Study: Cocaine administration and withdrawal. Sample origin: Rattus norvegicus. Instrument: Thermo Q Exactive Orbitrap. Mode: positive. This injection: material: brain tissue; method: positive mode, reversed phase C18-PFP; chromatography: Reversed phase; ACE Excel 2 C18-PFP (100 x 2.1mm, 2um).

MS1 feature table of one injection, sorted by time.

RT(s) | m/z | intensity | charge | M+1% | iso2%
211 | 320.5 | 3.1e4 | - | - | -
212 | 921.2 | 6.7e4 | - | - | -
212 | 913.1 | 4.8e4 | - | - | -
212 | 704.2 | 3.5e4 | - | - | -
212 | 260.1 | 6.1e4 | - | - | -
212 | 214.0 | 5.2e4 | - | - | -
212 | 711.0 | 5.0e4 | - | - | -
212 | 791.5 | 3.8e4 | - | - | -
212 | 588.8 | 3.6e4 | - | - | -
212 | 781.8 | 3.1e4 | - | - | -
212 | 718.8 | 8.2e4 | - | - | -
212 | 117.2 | 4.5e4 | - | - | -
212 | 800.0 | 3.2e4 | - | - | -
213 | 696.4 | 9.5e4 | 1 | 40 | -
213 | 218.0 | 9.0e4 | - | - | -
213 | 719.5 | 6.1e4 | - | - | -
213 | 970.2 | 5.5e4 | - | - | -
213 | 366.2 | 4.4e4 | 1 | 28 | -
213 | 876.9 | 3.2e4 | - | - | -
213 | 340.3 | 3.1e4 | - | - | -
213 | 329.4 | 4.2e4 | - | - | -
214 | 776.5 | 4.5e4 | - | - | -
214 | 647.3 | 4.2e4 | - | - | -
214 | 206.9 | 3.6e4 | - | - | -
214 | 970.6 | 3.5e4 | - | - | -
214 | 824.0 | 3.4e4 | - | - | -
214 | 817.8 | 3.1e4 | - | - | -
214 | 389.3 | 1.3e5 | - | - | -
214 | 390.3 | 7.7e4 | 1 | 43 | -
214 | 824.8 | 5.1e4 | 1 | 27 | -
214 | 416.3 | 4.3e4 | - | - | -
214 | 691.5 | 3.8e4 | - | - | -
214 | 261.2 | 3.2e4 | - | - | -
214 | 712.1 | 3.7e4 | - | - | -
214 | 915.7 | 3.5e4 | - | - | -
214 | 985.3 | 3.3e4 | - | - | -
215 | 209.1 | 4.8e4 | - | - | -
215 | 208.1 | 3.7e4 | - | - | -
215 | 842.1 | 4.5e4 | - | - | -
215 | 770.7 | 4.1e4 | - | - | -
